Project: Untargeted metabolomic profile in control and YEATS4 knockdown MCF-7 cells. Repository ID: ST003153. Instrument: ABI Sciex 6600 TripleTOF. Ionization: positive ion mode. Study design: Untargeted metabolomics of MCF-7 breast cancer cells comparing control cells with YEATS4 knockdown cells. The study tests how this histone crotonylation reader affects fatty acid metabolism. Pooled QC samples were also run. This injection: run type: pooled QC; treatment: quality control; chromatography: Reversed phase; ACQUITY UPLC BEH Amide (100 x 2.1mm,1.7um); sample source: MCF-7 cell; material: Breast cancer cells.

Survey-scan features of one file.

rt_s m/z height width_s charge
365 1051.445 1.1e5 3 1
366 537.218 8.0e5 5 1
366 280.103 6.4e5 8 1
366 553.191 1.0e5 5 1
366 362.096 6.1e4 8 1
366 284.117 4.4e4 6 -
366 262.113 2.2e4 6 2
367 221.027 1.9e4 7 -
367 361.102 1.9e4 4 -
367 734.305 1.7e4 3 1
367 159.081 1.6e5 5 -
367 296.078 1.5e5 8 1
367 176.108 9.7e4 4 1
367 362.100 8.2e4 7 1
367 477.189 2.5e4 3 1
367 226.091 2.0e4 6 -
368 198.092 5.7e4 3 1
368 113.073 3.0e4 4 -
368 162.118 2.4e4 7 -
368 70.067 2.0e4 4 -
369 147.081 1.0e5 12 1
371 216.071 4.7e5 3 1
371 431.137 1.7e5 3 1
371 238.054 1.6e5 3 1
371 198.060 8.6e4 3 -
371 453.119 3.4e4 3 1
371 134.049 3.1e4 3 1
371 195.010 2.6e4 3 -
371 158.050 1.8e4 3 -
371 254.029 1.7e4 4 -
372 375.214 2.4e4 3 1
372 156.082 3.2e5 7 1
373 110.075 2.1e5 9 1
374 148.066 1.1e6 3 1
374 130.054 8.8e5 5 1
374 84.047 5.7e5 4 1
374 102.058 1.3e5 3 1
374 333.073 1.9e4 3 -
374 786.197 1.9e4 3 1
375 198.092 2.7e4 3 1
375 721.393 2.2e4 4 1
376 170.098 2.6e4 36 -
377 330.086 2.0e5 7 1
377 346.060 4.7e4 12 -
378 308.104 6.8e6 3 1
378 179.055 4.6e5 4 1
378 162.027 5.9e4 4 -
378 615.201 5.5e4 3 1
378 653.149 1.8e4 4 1
379 233.067 1.1e5 4 1
379 134.049 5.5e4 4 1
379 666.159 3.9e4 3 1
379 291.075 1.9e4 4 1
379 290.090 1.8e4 4 -
379 116.037 2.0e4 4 1
379 417.224 1.8e4 2 -
380 405.226 2.0e4 2 -
380 343.138 1.6e4 6 1
380 325.123 1.5e4 6 1
381 365.120 4.4e4 4 1
382 302.146 1.8e4 4 1
382 276.177 1.6e4 4 1
383 384.131 3.1e4 3 1
384 242.088 2.7e4 3 -
384 361.198 2.9e5 3 1
384 417.287 2.2e4 3 -
387 401.231 6.2e4 3 1
387 415.161 1.6e4 3 1
391 377.228 2.9e4 7 1
392 429.174 4.7e4 3 1
392 245.124 5.7e5 3 1
392 389.193 2.0e4 3 1
394 391.210 2.9e4 4 1
395 331.124 2.6e4 4 -
395 306.088 2.5e4 14 1
395 246.166 2.3e4 4 1
395 347.098 1.9e4 4 -
395 177.038 1.9e4 13 -
396 447.238 4.5e4 3 1
396 458.253 2.1e4 4 1
396 351.112 2.0e4 5 -
397 276.177 1.8e4 4 1
398 231.106 9.6e4 3 1
398 227.122 4.5e4 4 1
398 333.190 3.3e4 3 1
398 960.459 1.7e4 4 1
399 213.131 2.6e4 6 1
399 262.161 1.6e4 5 1
400 385.187 1.6e4 4 1
403 229.127 4.1e5 4 1
403 1031.498 1.9e4 3 1
403 473.140 8.7e4 3 1
403 231.106 4.5e4 3 1
403 345.119 1.8e4 3 -
404 293.111 3.1e5 2 1
404 426.065 6.7e4 3 1
405 348.086 2.3e6 8 1
405 565.162 8.3e4 3 1
405 136.066 7.4e4 12 1
405 430.246 1.5e4 6 1
405 276.128 2.4e4 3 -
407 405.025 1.5e5 3 1
407 168.071 1.2e5 3 1
407 422.053 7.9e4 3 1
407 809.047 4.8e4 3 1
407 630.097 4.6e4 6 1
407 955.193 4.4e4 4 1
407 625.141 3.8e4 4 1
407 826.072 1.5e4 3 1
407 608.116 9.3e5 4 1
407 204.095 4.1e5 4 1
407 138.060 3.1e5 3 1
407 186.083 2.4e5 4 1
407 144.070 9.5e4 4 1
407 407.182 8.2e4 4 1
407 1012.137 6.2e4 4 1
407 126.058 3.9e4 4 -
407 96.047 2.4e4 4 -
410 98.987 5.1e4 6 -
410 173.026 2.8e4 7 1
411 664.146 3.1e6 4 1
411 332.576 4.0e5 4 2
411 123.059 1.8e5 6 1
411 542.090 1.4e5 5 1
411 524.079 8.4e4 5 1
411 428.053 4.4e4 5 1
411 232.091 2.1e4 4 -
412 686.127 3.3e4 5 1
412 310.188 2.7e4 5 1
412 336.153 2.1e4 4 1
412 416.241 1.5e4 5 1
413 335.086 4.7e4 3 -
414 405.215 3.6e4 3 1
417 212.051 1.9e5 4 -
417 325.057 1.7e5 6 1
417 559.129 2.3e4 3 1
417 213.024 1.9e4 6 -
418 489.136 3.4e5 4 1
418 148.066 1.6e5 4 -
418 327.093 6.8e4 3 1
418 550.151 6.5e4 6 1
418 324.072 3.2e4 3 -
418 615.181 3.0e4 3 1
418 343.067 1.5e4 4 1
419 305.111 1.7e5 4 -
419 405.027 1.4e5 3 1
419 247.104 6.7e4 4 1
419 584.114 4.5e4 3 1
419 422.054 3.9e4 4 1
421 487.282 2.4e4 9 1
421 568.162 6.9e4 6 1
421 490.246 3.2e4 3 1
422 315.093 1.3e5 3 1
422 293.111 5.2e4 4 1
422 447.086 3.2e4 4 1
423 322.084 3.8e4 4 1
424 110.075 6.7e4 12 1
425 156.083 9.5e4 11 1
425 277.150 2.1e4 4 1
426 223.084 1.1e5 10 1
427 284.065 3.4e4 7 1
427 356.091 3.3e4 3 1
427 304.173 2.8e4 4 1
429 444.050 2.5e4 3 -
432 170.064 3.0e4 15 1
432 261.047 2.6e4 6 -
432 283.029 1.8e4 6 -
434 234.096 6.6e4 4 1
434 324.073 5.0e4 7 -
435 277.114 7.0e4 3 1
435 112.053 1.5e4 9 1
437 329.207 3.2e4 7 1
437 340.095 3.0e4 4 1
439 364.081 9.7e4 7 1
439 152.062 2.2e4 7 1
443 291.142 1.9e5 4 1
444 351.713 1.9e4 4 2
444 399.160 1.8e4 10 1
445 335.077 2.4e4 8 1
447 247.104 2.5e4 9 -
449 612.154 8.2e4 4 1
449 550.150 2.3e4 4 1
453 405.026 2.3e5 3 1
453 598.093 1.4e5 3 1
453 422.054 7.6e4 5 1
453 581.064 7.1e4 3 1
453 603.048 3.1e4 4 1
453 722.094 1.6e4 4 -
454 764.139 2.5e4 4 1
456 304.076 3.1e4 4 1
456 322.089 2.0e5 3 1
456 527.145 3.1e4 3 -
456 344.072 2.5e4 3 1
456 286.068 2.0e4 3 -
456 276.081 1.7e4 4 -
457 166.068 1.6e4 20 1
458 184.081 6.0e6 24 -
458 428.054 4.7e4 23 -
459 186.084 4.9e4 23 -
460 125.003 6.7e4 26 1
460 367.154 8.0e5 13 1
460 206.062 4.8e4 14 1
460 86.098 3.9e4 24 1
460 427.122 3.0e4 15 -
460 584.158 2.8e4 4 1
461 98.987 2.4e4 23 -
462 424.119 1.3e5 3 1
463 185.082 2.6e5 26 -
468 744.115 5.7e4 3 1
468 203.157 4.8e4 8 1
469 464.099 3.5e4 4 1
470 613.187 1.5e6 3 1
470 307.096 3.7e5 3 2
470 308.101 5.4e4 13 1
470 635.168 3.2e4 6 1
470 484.135 3.1e4 3 -
470 796.259 2.0e4 4 1
470 130.053 1.6e4 3 1
473 955.780 2.5e4 3 -
473 955.531 1.9e4 3 2
474 234.096 5.9e4 4 1
474 123.058 2.5e4 6 -
475 611.585 3.0e4 3 -
475 611.335 2.6e4 3 2
475 1152.455 2.4e4 3 1
477 888.825 1.0e5 3 3
477 667.122 3.1e4 3 -
477 637.840 2.3e4 2 2
478 927.258 2.0e4 3 -
478 666.870 1.9e4 3 2
478 508.022 1.8e4 15 1
478 263.062 2.1e4 42 -
480 437.279 3.7e4 3 2
480 375.239 9.5e4 3 1
480 971.798 3.3e4 3 -
480 971.668 2.8e4 4 -
480 971.419 2.1e4 3 2
480 188.122 1.9e4 3 -
481 262.061 1.8e5 45 -
482 948.255 6.6e4 3 2
482 948.004 3.5e4 2 1
483 948.504 6.7e4 3 1
483 247.103 2.0e4 9 1
485 242.651 4.7e5 4 2
485 484.297 1.7e5 3 1
486 705.061 3.2e4 3 3
487 717.895 2.0e4 3 1
489 480.798 2.0e4 4 2
492 709.966 7.4e4 4 1
492 710.109 6.1e4 4 1
492 709.820 5.9e4 4 1
492 827.959 5.4e4 4 3
492 710.251 4.0e4 5 -
492 993.550 3.2e4 4 1
492 710.395 2.9e4 4 -
492 621.345 2.9e4 4 -
492 621.470 2.8e4 5 -
492 709.680 2.7e4 3 1
492 993.749 2.6e4 4 1
492 621.218 2.3e4 4 2
492 621.596 2.3e4 4 -
492 993.349 2.2e4 4 1
492 993.947 1.9e4 4 -
492 710.536 1.7e4 4 -
492 827.788 2.3e4 4 3
495 130.090 4.7e4 10 1
495 147.117 4.1e4 7 1
495 84.083 2.6e4 8 1
501 189.167 6.2e4 8 1
505 175.126 2.0e5 79 -
506 399.161 3.0e4 61 1
510 246.192 2.0e5 5 1
511 144.107 2.5e4 6 -
511 161.134 2.4e4 7 1
514 357.264 6.3e4 6 1
517 243.168 6.4e4 4 2
520 369.266 7.9e4 8 1
571 156.083 1.4e5 71 -
571 110.075 9.2e4 73 -
598 338.356 2.0e4 16 1
